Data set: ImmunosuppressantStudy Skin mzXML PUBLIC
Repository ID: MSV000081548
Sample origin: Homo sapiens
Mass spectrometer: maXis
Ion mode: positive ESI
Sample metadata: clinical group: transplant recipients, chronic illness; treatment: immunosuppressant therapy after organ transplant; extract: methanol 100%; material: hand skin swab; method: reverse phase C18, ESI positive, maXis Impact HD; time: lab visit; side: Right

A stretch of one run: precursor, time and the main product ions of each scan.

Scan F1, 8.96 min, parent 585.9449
dominant [> 50 %]: 167.0548; 177.1121
major [15–50 %]: 89.0588; 133.0847; 134.0873; 149.0501; 188.1042; 221.1404; 225.0443; 229.0381; 241.0882; 283.2647; 287.1516; 300.0616; 313.2781; 389.2462; 507.2743; 583.4426

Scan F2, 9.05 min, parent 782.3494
dominant [> 50 %]: 782.3490
minor [4–15 %]: 89.0590; 119.0520; 133.0861; 147.0473; 163.0783; 167.0555; 239.0946
trace [≤ 4 %]: 145.0669; 149.0447; 177.1111; 189.0947; 207.1053; 227.1965; 251.1305; 299.0638; 779.3544; 779.6802

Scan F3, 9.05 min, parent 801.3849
dominant [> 50 %]: 119.0518; 133.0859; 147.0466; 163.0778; 207.1038
major [15–50 %]: 89.0582; 115.0745; 131.0687; 145.0660; 159.1009; 167.0551; 177.1118; 189.0929; 221.0817; 239.0947; 251.1297; 299.0616; 355.0719

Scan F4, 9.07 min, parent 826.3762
dominant [> 50 %]: 826.3764
major [15–50 %]: 89.0582; 133.0853; 207.1049; 283.2619; 823.6226
minor [4–15 %]: 119.0499; 147.0478; 167.0548; 177.1097; 225.0440; 239.0932; 251.1301; 299.0645; 311.2946; 823.3823; 824.0510; 824.6320

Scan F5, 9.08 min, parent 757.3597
dominant [> 50 %]: 89.0584; 119.0515; 133.0854; 147.0468; 167.0555; 177.1095; 207.1046; 753.5855; 754.5903
major [15–50 %]: 149.0436; 159.1008; 163.0792; 164.0818; 189.0935; 239.0955; 251.1293; 299.0626; 755.5895

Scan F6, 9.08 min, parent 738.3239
dominant [> 50 %]: 738.3231
minor [4–15 %]: 89.0591; 119.0523; 133.0849; 147.0480; 163.0786; 167.0555; 207.1048; 239.0952
trace [≤ 4 %]: 149.0454; 177.1112; 189.0941; 225.0430; 251.1314; 255.2305; 299.0633; 355.0682; 736.4254

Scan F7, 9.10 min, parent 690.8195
dominant [> 50 %]: 119.0521; 133.0855; 207.1050
major [15–50 %]: 89.0595; 103.0207; 147.0473; 148.0485; 149.0452; 163.0791; 167.0544; 177.1107; 225.0436; 239.0946; 251.1308; 355.0716
minor [4–15 %]: 189.0933; 299.0629; 356.0721

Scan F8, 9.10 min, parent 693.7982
dominant [> 50 %]: 693.7975
minor [4–15 %]: 89.0589; 119.0522; 133.0856; 167.0560; 207.1035; 239.0947
trace [≤ 4 %]: 147.0485; 163.0775; 168.0568; 177.1110; 189.0941; 208.1067; 221.0832; 242.0924; 251.1317; 255.2284; 691.7004

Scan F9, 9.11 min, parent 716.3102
dominant [> 50 %]: 716.3108
minor [4–15 %]: 89.0595; 119.0504; 133.0858; 149.0448; 163.0803; 227.2017; 239.0964; 269.2464; 281.2470; 283.2630; 431.2770; 432.2782
trace [≤ 4 %]: 144.0786; 145.0670; 207.1039; 553.2351; 714.4134

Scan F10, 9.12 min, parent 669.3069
dominant [> 50 %]: 119.0517
major [15–50 %]: 89.0582; 133.0848; 134.0894; 145.0657; 147.0452; 163.0788; 167.0546; 207.1029; 239.0943; 251.1304; 299.0606; 309.2776; 667.5491
minor [4–15 %]: 168.0539; 169.0548; 252.1336; 356.0684

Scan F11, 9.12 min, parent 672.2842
dominant [> 50 %]: 672.2844
minor [4–15 %]: 89.0592; 119.0513; 133.0847; 147.0492; 167.0562; 207.1074; 208.1085; 227.1989; 239.0955; 251.1328; 255.2315; 281.2474; 283.2628; 299.0604; 669.4298; 669.9353; 670.4819

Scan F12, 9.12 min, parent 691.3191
dominant [> 50 %]: 89.0598; 119.0514; 133.0851; 149.0444; 163.0794; 207.1075; 269.2456; 689.5219
major [15–50 %]: 145.0680; 147.0503; 177.1098; 239.0984; 240.0956; 251.1290; 297.2786; 309.2804; 356.0540; 689.3932

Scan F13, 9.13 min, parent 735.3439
dominant [> 50 %]: 89.0582; 133.0865; 177.1109; 309.2792
major [15–50 %]: 119.0508; 144.0769; 145.0662; 147.0459; 167.0547; 189.0953; 207.1046; 221.1396; 269.2450; 270.2454; 281.2477; 283.1772; 299.0631; 327.1963

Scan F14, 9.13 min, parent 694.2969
dominant [> 50 %]: 694.2977
major [15–50 %]: 227.2019; 239.0981; 255.2341; 692.3464
minor [4–15 %]: 89.0589; 97.0660; 145.0652; 147.0478; 163.0788; 167.0507; 177.1038; 207.1010; 221.1349; 225.0447; 309.2773; 365.2076; 691.3971

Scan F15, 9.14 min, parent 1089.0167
dominant [> 50 %]: 133.0860; 177.1116
major [15–50 %]: 89.0588; 115.0746; 119.0524; 145.0670; 147.0464; 159.1012; 163.0789; 189.0938; 207.1045; 233.1200; 239.0951; 251.1301; 1089.0170
minor [4–15 %]: 295.1563; 355.0714; 1085.9402

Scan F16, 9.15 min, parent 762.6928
dominant [> 50 %]: 133.0859; 177.1126
major [15–50 %]: 89.0581; 144.0769; 147.0467; 163.0782; 166.0905; 167.0558; 188.1060; 207.1043; 210.1158; 221.1360; 283.1772; 283.2618; 759.3309; 759.8336; 760.3336; 760.8334

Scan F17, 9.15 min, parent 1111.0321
dominant [> 50 %]: 133.0851; 207.1049
major [15–50 %]: 89.0590; 115.0747; 119.0520; 145.0672; 147.0470; 159.1010; 163.0791; 177.1125; 189.0923; 221.1384; 233.1207; 251.1309; 1111.0350
minor [4–15 %]: 134.0890; 208.1085; 239.0962

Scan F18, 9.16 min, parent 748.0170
dominant [> 50 %]: 133.0852; 177.1114
major [15–50 %]: 89.0587; 119.0507; 144.0767; 166.0878; 188.1042; 207.1047; 221.1379; 227.2025; 239.0953; 283.1762; 309.2791; 437.2307; 569.3172; 745.1707; 745.5193; 745.8373

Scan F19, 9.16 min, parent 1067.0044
dominant [> 50 %]: 89.0583; 133.0858; 163.0789; 177.1117; 207.1043
major [15–50 %]: 115.0736; 119.0518; 145.0685; 147.0468; 159.1018; 189.0938; 221.1359; 239.0932; 251.1315; 295.1563; 299.0617; 355.0693; 1067.0037

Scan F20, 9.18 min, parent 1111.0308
dominant [> 50 %]: 133.0854; 207.1054
major [15–50 %]: 89.0585; 115.0746; 119.0522; 147.0454; 159.1014; 163.0788; 167.0554; 177.1121; 189.0934; 221.1398; 251.1316; 295.1563; 1107.4552; 1107.9611; 1108.4597; 1111.0306

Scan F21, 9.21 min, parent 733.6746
dominant [> 50 %]: 89.0586; 133.0857; 177.1117
major [15–50 %]: 119.0513; 144.0753; 166.0881; 167.0540; 188.1029; 207.1059; 221.1372; 239.0946; 239.1476; 281.2452; 283.1748; 287.1411; 310.2800; 481.2589; 730.5335

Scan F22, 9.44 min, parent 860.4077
dominant [> 50 %]: 119.0521; 133.0860; 147.0472; 207.1044
major [15–50 %]: 89.0591; 145.0683; 163.0785; 167.0556; 177.1120; 189.0936; 239.0946; 251.1315; 355.0697
minor [4–15 %]: 149.0439; 159.1017; 221.1390; 225.0428; 295.1558

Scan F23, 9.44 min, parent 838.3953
dominant [> 50 %]: 119.0523; 133.0853; 147.0472; 163.0781; 207.1051
major [15–50 %]: 89.0593; 145.0675; 167.0549; 177.1126; 189.0942; 233.1199; 239.0944; 251.1310; 355.0696
minor [4–15 %]: 149.0443; 159.1017; 225.0433; 299.0617

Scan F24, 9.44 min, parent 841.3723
dominant [> 50 %]: 841.3726
minor [4–15 %]: 119.0521; 133.0853; 207.1046
trace [≤ 4 %]: 89.0585; 144.0766; 145.0679; 147.0463; 149.0446; 163.0781; 167.0551; 177.1121; 189.0933; 225.0428; 233.1193; 239.0952; 240.0937; 251.1299

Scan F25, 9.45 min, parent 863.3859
dominant [> 50 %]: 863.3854
minor [4–15 %]: 89.0589; 119.0518; 133.0851; 147.0473; 163.0784; 207.1042; 239.0944; 251.1306
trace [≤ 4 %]: 115.0749; 145.0674; 149.0455; 159.1002; 167.0552; 177.1120; 189.0956; 225.0410; 355.0708

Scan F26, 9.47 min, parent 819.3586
dominant [> 50 %]: 819.3583
minor [4–15 %]: 89.0592; 119.0525; 133.0856; 147.0473; 163.0783; 207.1056; 239.0942
trace [≤ 4 %]: 145.0668; 149.0447; 167.0554; 177.1120; 189.0948; 221.0838; 221.1383; 225.0441; 251.1287; 299.0626

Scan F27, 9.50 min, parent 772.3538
dominant [> 50 %]: 89.0588; 119.0516; 133.0854; 147.0470; 163.0775; 207.1040
major [15–50 %]: 145.0676; 149.0441; 167.0545; 177.1107; 189.0943; 208.1058; 225.0416; 233.1208; 239.0944; 251.1296; 283.2609; 299.0608

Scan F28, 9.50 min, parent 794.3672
dominant [> 50 %]: 89.0587; 119.0516; 133.0858; 147.0460; 207.1040; 239.0943
major [15–50 %]: 145.0679; 159.1001; 163.0779; 165.0560; 167.0535; 177.1116; 189.0934; 225.0417; 251.1312; 281.2453; 309.2756; 790.4290

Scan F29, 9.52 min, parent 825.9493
dominant [> 50 %]: 119.0521; 147.0467; 163.0775; 207.1022; 281.2480; 283.2608; 307.2581; 309.2762; 825.9376
major [15–50 %]: 133.0850; 167.0559; 191.0734; 239.0960; 251.1275; 255.2347; 282.2511; 311.2950; 823.0379

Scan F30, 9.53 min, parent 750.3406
dominant [> 50 %]: 119.0522; 133.0859; 147.0463; 207.1055; 709.3782; 711.3727
major [15–50 %]: 89.0601; 145.0676; 149.0415; 163.0777; 167.0546; 177.1125; 239.0944; 251.1288; 281.2459; 309.2771; 710.3815; 747.8906

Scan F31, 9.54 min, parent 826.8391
dominant [> 50 %]: 826.8365
minor [4–15 %]: 89.0589; 119.0517; 133.0853; 147.0475; 163.0774; 167.0549; 207.1047; 239.0935; 251.1316; 281.2458; 283.2616
trace [≤ 4 %]: 149.0432; 227.2003; 269.2470; 299.0645; 355.0677; 824.4655

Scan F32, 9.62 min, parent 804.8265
dominant [> 50 %]: 804.8257
minor [4–15 %]: 89.0582; 119.0519; 133.0863; 147.0467; 167.0548; 207.1049
trace [≤ 4 %]: 163.0781; 177.1109; 225.0411; 227.2023; 239.0951; 251.1308; 255.2326; 281.2466; 283.2610; 299.0628; 802.4413

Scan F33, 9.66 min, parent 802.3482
dominant [> 50 %]: 89.0583; 119.0519; 133.0860; 147.0466; 163.0786; 207.1053; 239.0947
major [15–50 %]: 115.0754; 120.0523; 149.0450; 167.0556; 177.1125; 189.0939; 233.1212; 251.1311; 281.2498; 283.2638; 309.2769

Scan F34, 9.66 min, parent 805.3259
dominant [> 50 %]: 805.3256
minor [4–15 %]: 119.0521; 133.0859; 147.0475; 163.0794; 207.1051; 283.2628
trace [≤ 4 %]: 167.0545; 177.1128; 189.0921; 191.0716; 225.0417; 227.2019; 239.0951; 251.1332; 299.0622; 802.4570; 803.4340

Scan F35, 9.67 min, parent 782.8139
dominant [> 50 %]: 782.8126
minor [4–15 %]: 119.0526; 133.0854; 147.0488; 163.0779; 207.1048
trace [≤ 4 %]: 89.0586; 165.0573; 167.0547; 177.1123; 225.0426; 227.2000; 239.0953; 251.1323; 283.2623; 299.0634; 780.4278; 780.9268

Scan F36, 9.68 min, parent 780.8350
dominant [> 50 %]: 89.0595; 119.0514; 133.0862; 147.0468; 163.0790; 177.1130; 207.1038; 239.0955
major [15–50 %]: 145.0674; 149.0459; 164.0794; 167.0551; 195.0512; 233.1198; 251.1320; 281.2461; 283.2613; 309.2756

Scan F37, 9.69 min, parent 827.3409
dominant [> 50 %]: 827.3354
major [15–50 %]: 133.0855; 177.1126; 207.1058; 210.1131; 221.1377; 227.1998; 255.2321; 269.2476; 283.1720; 283.2641; 359.0255; 824.9600; 825.4407
minor [4–15 %]: 89.0605; 119.0527; 281.2458; 824.4557

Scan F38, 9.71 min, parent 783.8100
dominant [> 50 %]: 783.8105
major [15–50 %]: 89.0591; 133.0857; 283.2639
minor [4–15 %]: 119.0531; 144.0777; 147.0461; 167.0566; 177.1114; 178.1185; 188.1024; 207.1037; 210.1139; 221.1372; 239.0959; 255.2289; 283.1737; 781.9119

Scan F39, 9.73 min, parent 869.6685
dominant [> 50 %]: 869.6670
major [15–50 %]: 283.2621
minor [4–15 %]: 284.2668
trace [≤ 4 %]: 89.0581; 133.0824; 144.0778; 163.0817; 177.1137; 207.1043; 255.2327; 256.2349; 269.2346; 282.2473; 285.2702; 309.2781; 311.2975; 312.3002; 865.4525

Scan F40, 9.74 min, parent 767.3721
dominant [> 50 %]: 89.0596; 133.0855; 177.1110; 221.1371
major [15–50 %]: 119.0518; 135.1004; 144.0773; 166.0888; 175.0952; 188.1024; 199.0968; 255.2315; 283.1763; 283.2610; 299.0582; 327.2014; 525.2828; 551.2999

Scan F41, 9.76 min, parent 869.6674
dominant [> 50 %]: 869.6683
major [15–50 %]: 283.2630
minor [4–15 %]: 284.2658
trace [≤ 4 %]: 255.2316; 256.2320; 285.2690; 309.2778; 311.2934; 312.2980; 865.7128; 866.7156; 867.7178

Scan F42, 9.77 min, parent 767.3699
dominant [> 50 %]: 133.0862; 177.1123
major [15–50 %]: 89.0593; 144.0753; 147.0455; 166.0896; 188.1020; 221.1390; 227.2027; 239.0940; 239.1466; 255.2302; 265.1637; 283.1755; 283.2611; 284.2665; 327.2014; 613.3411

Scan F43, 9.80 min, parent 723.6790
dominant [> 50 %]: 89.0592; 133.0859; 177.1115
major [15–50 %]: 119.0541; 144.0778; 166.0915; 167.0549; 175.0928; 188.1023; 207.1060; 221.1379; 239.0949; 283.1754; 283.2636; 331.1757
minor [4–15 %]: 225.0445; 355.0692; 391.2008

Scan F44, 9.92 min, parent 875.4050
dominant [> 50 %]: 89.0590; 119.0522; 133.0859; 147.0471; 163.0783; 207.1046
major [15–50 %]: 115.0754; 145.0663; 159.1009; 167.0548; 177.1120; 189.0936; 225.0439; 233.1198; 239.0947; 251.1305; 355.0702
minor [4–15 %]: 299.0633

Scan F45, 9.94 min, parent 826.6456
dominant [> 50 %]: 826.6440
trace [≤ 4 %]: 89.0573; 133.0847; 147.0453; 149.0581; 207.1040; 239.0930; 251.1306; 283.2639; 284.2684; 285.0051; 295.2648; 309.2885; 355.0664; 670.3466; 823.4785; 823.9544; 824.4000

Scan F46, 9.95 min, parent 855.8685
dominant [> 50 %]: 855.8681
minor [4–15 %]: 119.0513; 133.0849
trace [≤ 4 %]: 89.0588; 120.0519; 145.0669; 147.0470; 163.0783; 164.0773; 167.0520; 177.1114; 189.0950; 207.1040; 226.9520; 239.0932; 251.1330; 299.0578; 853.6752

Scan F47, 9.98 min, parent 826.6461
dominant [> 50 %]: 226.9499; 826.6464
major [15–50 %]: 121.1004; 158.9626; 163.0826; 216.9235; 227.9517; 283.2641; 295.1528; 309.2774; 311.2976; 352.9011; 420.8871
minor [4–15 %]: 135.1198; 143.1026; 203.1027; 217.1065; 489.1555
